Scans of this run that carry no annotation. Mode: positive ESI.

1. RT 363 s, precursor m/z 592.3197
466.236 9
343.165 11
303.170 28
302.157 20
301.156 100
299.141 5
273.161 7
180.103 25

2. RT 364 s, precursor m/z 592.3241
592.325 7
467.234 6
466.233 14
304.178 9
303.171 35
302.157 16
301.155 100
301.119 6
273.160 5
180.102 30

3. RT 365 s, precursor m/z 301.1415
301.145 100
299.355 8
282.275 10
273.136 6
186.053 6
180.099 9
171.119 5
123.120 6
79.050 6
76.052 5

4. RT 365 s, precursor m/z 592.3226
592.318 5
466.236 10
343.169 9
303.172 33
302.158 14
301.156 100
299.138 7
273.159 7
181.104 5
180.103 23

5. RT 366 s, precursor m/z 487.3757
487.376 100
485.318 6
440.447 2
426.191 3
383.375 3
344.176 2
335.213 2
219.081 3
162.110 7
81.072 3

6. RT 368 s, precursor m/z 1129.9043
755.611 5
754.608 17
753.605 31
735.595 6
360.299 25
359.295 100
341.285 10
323.275 6
195.139 5
149.133 4

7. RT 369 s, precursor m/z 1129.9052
755.614 6
754.609 19
753.604 38
735.594 9
360.299 24
359.295 100
341.284 12
323.275 5
249.185 4
195.139 5

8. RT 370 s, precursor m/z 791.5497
791.554 62
455.275 7
452.281 21
451.274 100
434.262 13
433.260 38
416.255 17
415.251 37
397.248 12
184.071 7

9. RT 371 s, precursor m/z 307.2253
307.225 100
305.158 11
297.176 7
278.180 7
212.127 7
160.114 7
149.027 6
135.919 6
113.059 7
84.045 8

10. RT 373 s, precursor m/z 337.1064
337.107 100
335.290 3
335.216 5
334.189 4
317.200 3
316.195 4
301.146 3
289.149 8
217.076 4
199.123 3

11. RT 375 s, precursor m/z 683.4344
683.431 100
681.473 7
665.906 7
662.396 6
597.322 8
409.168 6
328.873 5
297.092 5
254.165 7
84.074 5

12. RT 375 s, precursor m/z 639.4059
639.408 100
636.375 17
553.296 10
518.333 10
453.294 9
311.254 10
307.078 9
271.084 8
130.050 9
76.023 8

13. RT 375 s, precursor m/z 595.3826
595.385 100
592.278 10
344.169 21
304.163 11
303.169 30
302.155 46
301.156 49
274.160 10
181.108 10
180.097 18

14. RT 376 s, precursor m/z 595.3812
595.381 100
592.429 7
467.234 7
304.164 8
303.158 7
302.155 11
301.156 8
274.166 7
215.158 6
181.098 7

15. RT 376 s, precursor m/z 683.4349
683.439 100
516.171 11
507.315 7
463.073 8
433.243 9
402.355 8
369.053 9
314.160 7
243.129 8
131.024 8

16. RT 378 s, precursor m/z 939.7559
641.495 10
640.492 43
639.488 100
375.243 20
358.236 10
357.233 51
345.239 13
340.225 9
339.221 42
321.210 10

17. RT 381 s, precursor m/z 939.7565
641.495 10
640.492 40
639.489 100
375.243 19
358.236 9
357.232 46
345.239 13
340.225 9
339.222 41
321.211 10

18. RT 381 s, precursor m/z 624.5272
622.030 22
324.260 18
323.257 100

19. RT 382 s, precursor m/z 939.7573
641.496 8
640.493 38
639.489 100
375.243 13
358.236 6
357.233 31
345.238 9
340.226 5
339.222 28
321.211 6

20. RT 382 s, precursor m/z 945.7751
646.514 8
645.503 19
641.497 21
640.495 16
375.246 9
357.232 12
346.243 18
345.239 100
340.225 9
339.222 12

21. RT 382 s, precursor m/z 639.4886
639.488 84
376.243 9
375.244 30
358.234 18
357.233 75
340.226 17
339.223 100
321.210 10

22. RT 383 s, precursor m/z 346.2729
346.269 100
344.292 21
327.270 13
326.268 20
179.142 13
172.126 9
152.046 7
123.081 15
121.094 7
113.022 8

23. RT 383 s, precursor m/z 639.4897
639.486 69
376.254 6
375.245 28
358.237 21
357.232 64
341.233 5
340.227 21
339.223 100
321.213 16

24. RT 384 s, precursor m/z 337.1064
337.105 100
319.280 3
302.137 4
177.043 3
166.036 3
151.092 3
137.073 6
115.076 3
109.077 3
83.086 4

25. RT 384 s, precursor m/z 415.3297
415.329 100
413.345 6
375.238 12
357.265 7
357.229 17
355.301 7
353.205 7
345.244 9
339.221 10
286.137 6

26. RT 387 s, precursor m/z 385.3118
385.314 100
383.334 22
357.247 14
229.208 11
217.155 13
163.151 12
160.124 11
137.134 11
85.029 13
84.081 18

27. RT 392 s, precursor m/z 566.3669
566.366 100
564.443 15
563.356 8
321.241 8
303.097 6
295.230 6
184.075 14
177.057 9
104.106 5
99.120 5

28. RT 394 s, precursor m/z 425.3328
425.334 85
423.370 32
405.338 37
361.312 29
356.267 39
355.237 29
201.162 30
165.092 100
122.069 29
85.027 33

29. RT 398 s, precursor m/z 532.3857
532.384 12
525.799 13
205.093 11
204.087 100
186.077 25
168.067 16
141.040 11
139.062 14
138.053 34
126.058 13

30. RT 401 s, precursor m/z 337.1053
337.106 100
331.212 3
328.205 4
319.295 4
315.147 3
277.113 3
213.078 3
158.105 4
146.987 3
83.025 5

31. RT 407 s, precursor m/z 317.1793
317.178 100
314.928 8
279.128 11
276.183 14
253.117 14
182.025 9
149.062 19
117.067 9
109.101 8
81.066 8

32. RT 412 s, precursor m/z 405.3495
337.115 65
321.186 79
303.187 100
284.212 48
275.203 49
246.103 52
175.996 52
159.044 39
153.090 49
105.036 42

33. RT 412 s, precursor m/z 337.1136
335.272 78
335.156 68
327.920 62
317.179 100
269.081 73
191.009 62
157.130 70
137.128 65
133.006 95
97.106 100

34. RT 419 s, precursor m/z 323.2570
323.256 100
321.209 8
302.002 4
286.106 4
251.139 4
242.143 4
241.113 5
195.172 5
174.069 7
157.015 4

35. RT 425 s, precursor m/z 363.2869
363.289 100
347.313 8
345.327 9
334.241 10
318.200 10
317.225 10
317.199 14
203.021 9
197.112 27
81.067 9

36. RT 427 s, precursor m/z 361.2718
359.143 70
241.150 59
223.022 72
220.902 100
208.041 57
203.022 61
201.023 67
169.024 83
157.032 67
156.075 59

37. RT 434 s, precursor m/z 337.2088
337.207 100
335.182 28
269.107 53
267.092 51
244.165 25
203.022 36
190.011 29
189.007 40
174.991 28
140.979 29

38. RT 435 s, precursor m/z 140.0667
140.070 100
118.967 5
116.969 11
96.973 9

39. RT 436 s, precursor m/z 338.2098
319.197 33
303.037 36
271.098 36
269.106 40
267.085 100
252.076 31
221.083 32
189.005 31
185.011 44
143.002 44

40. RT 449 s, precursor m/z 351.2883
351.287 100
349.281 1
349.186 1
317.105 1
200.101 1
184.077 1
150.987 1
147.118 1
117.075 1
113.023 1

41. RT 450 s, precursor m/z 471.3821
471.379 100
469.335 7
469.217 3
423.284 3
323.079 3
294.244 3
188.070 5
187.037 3
146.061 3
136.074 3

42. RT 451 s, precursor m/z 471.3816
471.380 100
469.224 6
427.756 8
237.182 7
233.103 9
199.152 6
188.072 16
149.137 7
129.066 9
116.071 5

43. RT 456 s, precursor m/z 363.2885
363.289 100
339.221 1

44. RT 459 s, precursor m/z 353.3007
353.304 100
351.293 22
351.235 7
331.299 14
286.132 3
229.197 4
173.132 3
173.078 4
133.100 3
95.016 3

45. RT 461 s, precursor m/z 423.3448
423.345 100
421.304 33
322.333 11
227.169 8
155.019 9
132.102 13
121.093 7
111.114 12
107.087 15
86.097 7

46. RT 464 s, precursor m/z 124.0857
124.085 100
116.971 12
115.962 8
83.060 4

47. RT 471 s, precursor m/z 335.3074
335.302 100
330.316 6
317.298 21
310.828 8
261.217 7
205.917 6
139.085 15
123.094 6
94.023 5
93.066 6

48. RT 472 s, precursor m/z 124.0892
124.086 100
116.968 3
89.949 4
84.056 3

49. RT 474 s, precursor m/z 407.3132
407.313 100
405.325 6
389.343 5
343.160 5
195.131 6
135.118 6
133.977 5
111.118 5
99.107 6
99.060 5

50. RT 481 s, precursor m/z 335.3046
335.301 54
333.344 8
318.302 24
318.271 12
317.298 100
272.883 7
249.308 11
156.081 8
136.094 7
107.967 8

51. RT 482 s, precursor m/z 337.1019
337.103 100
335.308 46
318.298 11
317.297 37
208.091 3
207.194 3
149.111 4
123.094 5
122.085 4
121.104 5

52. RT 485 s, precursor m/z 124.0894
124.086 100
116.970 3
115.962 6

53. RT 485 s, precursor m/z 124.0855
124.087 100
115.965 4
84.055 5
84.039 3

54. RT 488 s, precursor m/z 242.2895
242.287 100
238.878 7
196.973 5
185.893 5
184.894 12
155.067 5

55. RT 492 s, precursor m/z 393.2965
393.299 40
391.193 9
279.169 7
235.074 7
188.242 7
185.888 7
167.033 27
150.027 14
149.023 100
122.031 7

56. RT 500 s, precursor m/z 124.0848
124.087 100
116.972 1
109.128 2
101.949 1
96.083 1
83.052 2
82.063 1

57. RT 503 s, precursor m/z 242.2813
242.285 100
230.917 8
159.091 6
157.985 10
122.071 9

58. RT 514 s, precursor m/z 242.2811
242.282 100
184.889 13
179.976 7
175.950 6
85.100 16

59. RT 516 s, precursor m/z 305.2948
305.296 100
289.255 6
280.874 5
262.827 7
203.901 7
165.106 6
147.001 5
135.094 7
121.075 6
90.974 6

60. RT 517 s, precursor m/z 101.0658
98.938 81
88.991 53
83.063 100

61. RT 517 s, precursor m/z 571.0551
571.057 100
569.451 9
568.711 8
568.562 24
532.867 8
467.249 8
252.871 9
238.258 8
184.888 9
162.908 9

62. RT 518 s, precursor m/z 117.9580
117.960 100
94.942 68

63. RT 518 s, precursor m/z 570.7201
570.715 100
568.583 10
533.291 6
300.292 10
282.284 8
267.173 6
200.953 9
190.904 7
168.904 7
80.950 6

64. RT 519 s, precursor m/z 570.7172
570.714 100
569.172 9
568.568 21
525.864 7
336.922 9
301.299 7
300.294 14
230.900 7
215.149 13
184.890 8

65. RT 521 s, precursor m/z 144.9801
144.982 21
131.963 20
121.965 100

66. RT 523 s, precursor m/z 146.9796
146.980 77
145.141 10
123.965 100
122.966 12
121.968 5
120.961 6

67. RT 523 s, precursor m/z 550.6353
510.722 34
467.446 32
446.700 28
378.827 48
371.779 26
326.302 28
298.344 100
296.331 40
146.114 28
108.085 28

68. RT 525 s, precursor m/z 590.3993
588.556 37
587.553 100
584.696 11
576.377 11
554.730 10
507.830 11
352.895 11
343.167 17
236.246 16
79.053 11

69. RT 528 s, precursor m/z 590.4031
590.400 100
588.554 48
587.550 75
343.164 8
284.817 12
282.280 9
264.269 20
236.239 10
215.145 11
117.091 9

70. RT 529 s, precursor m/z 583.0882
583.081 38
525.365 47
313.699 35
313.196 43
284.815 35
280.261 46
190.898 58
187.122 43
117.091 100
80.946 50

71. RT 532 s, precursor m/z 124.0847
124.087 100
116.974 1

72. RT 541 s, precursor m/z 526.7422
523.599 13
410.773 11
226.948 28
218.927 10
208.911 17
191.906 10
190.904 100
184.886 17
140.107 10
90.977 11

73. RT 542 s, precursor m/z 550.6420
508.999 19
479.743 16
382.203 15
370.922 17
364.898 17
333.354 15
298.347 100
162.903 24
158.962 19
147.195 14

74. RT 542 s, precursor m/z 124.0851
124.087 100
107.060 1
83.058 3

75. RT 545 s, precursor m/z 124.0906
98.093 33
83.057 100

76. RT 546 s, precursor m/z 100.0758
100.076 100
98.006 16

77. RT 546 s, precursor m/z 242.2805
242.283 100
223.065 4
198.113 3
174.050 5
151.983 4
133.974 5
109.011 5
107.952 5
85.099 4

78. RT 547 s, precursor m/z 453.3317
453.336 100
436.411 13
436.381 13
284.915 15
284.812 34
216.923 25
187.038 58
184.887 15
184.146 11
90.975 15

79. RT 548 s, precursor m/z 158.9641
90.978 100
90.931 6
85.033 6
76.933 8

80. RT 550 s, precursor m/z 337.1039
337.102 100
317.299 5
255.121 6
226.074 5
184.892 5
161.007 6
159.090 5
135.049 6
123.113 6
90.971 4

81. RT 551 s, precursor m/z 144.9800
144.982 28
131.961 21
121.966 100

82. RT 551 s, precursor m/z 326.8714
325.270 8
284.804 8
281.902 7
261.905 17
240.872 11
162.908 11
158.964 9
128.147 7
115.962 8
90.976 100

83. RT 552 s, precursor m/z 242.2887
210.886 100
182.898 90
135.069 100
124.083 55
111.113 86
90.977 71
85.099 69

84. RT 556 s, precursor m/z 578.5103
578.518 100
576.416 11
576.269 6
575.410 15
298.358 6
258.170 6
233.152 6
226.954 5
176.024 5
107.969 8

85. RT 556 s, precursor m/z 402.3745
402.370 100
400.369 11
400.307 15
380.817 10
362.793 12
328.981 11
328.297 10
177.162 15
121.103 12
95.085 13

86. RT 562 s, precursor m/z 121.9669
121.967 100
83.077 8

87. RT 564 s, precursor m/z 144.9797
144.983 19
131.962 11
123.962 5
121.965 100

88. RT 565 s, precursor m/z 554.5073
552.634 31
551.630 100
550.619 11
538.511 12
537.519 19
536.508 28
299.354 9
298.354 14
264.266 53
252.271 16

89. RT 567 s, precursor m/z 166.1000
166.098 100
149.067 5
147.994 5
138.017 5
124.088 72
121.062 4
107.051 5
95.044 4
84.044 10
83.059 5

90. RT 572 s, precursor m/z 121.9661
121.964 100
108.057 16

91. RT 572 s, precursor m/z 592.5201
592.525 100
590.576 5
589.885 6
589.418 6
589.385 7
469.047 5
312.301 6
258.895 11
165.116 6
80.946 8

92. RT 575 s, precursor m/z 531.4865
531.488 100
529.372 3
226.951 53
158.967 4
90.976 10

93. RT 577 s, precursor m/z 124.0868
124.086 100
83.059 4

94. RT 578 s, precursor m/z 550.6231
550.629 100
548.618 2
548.498 5
460.377 2
298.344 7
226.953 2
218.920 3
216.926 5
158.967 2
80.948 6

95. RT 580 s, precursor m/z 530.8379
528.531 5
362.919 7
294.943 8
226.951 100
158.957 18
90.976 13

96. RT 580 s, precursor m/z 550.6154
548.500 21
411.048 20
326.887 26
298.345 100
243.941 43
184.990 28
159.122 17
133.085 20
90.977 34
82.945 16

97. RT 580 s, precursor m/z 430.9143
429.318 12
429.276 14
428.312 7
337.341 6
272.056 7
226.952 100
206.122 6
158.962 14
90.974 21
80.948 9

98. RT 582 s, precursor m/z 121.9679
121.965 100
108.070 7
83.054 11

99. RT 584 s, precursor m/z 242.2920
240.141 50
226.196 53
216.116 56
200.993 97
139.112 78
125.982 56
106.950 84
99.115 78
90.975 100

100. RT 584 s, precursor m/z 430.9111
429.327 16
429.288 30
227.955 17
226.952 100
226.900 7
200.948 7
192.901 8
158.963 44
144.099 7
90.974 22

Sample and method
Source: Homo sapiens
Mass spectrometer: impact
Clinical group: healthy
Extract: ethanol-water (9:1)
Method: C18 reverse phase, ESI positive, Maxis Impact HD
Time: day 24
Material: feces
Project: Malawi Legume Study
MassIVE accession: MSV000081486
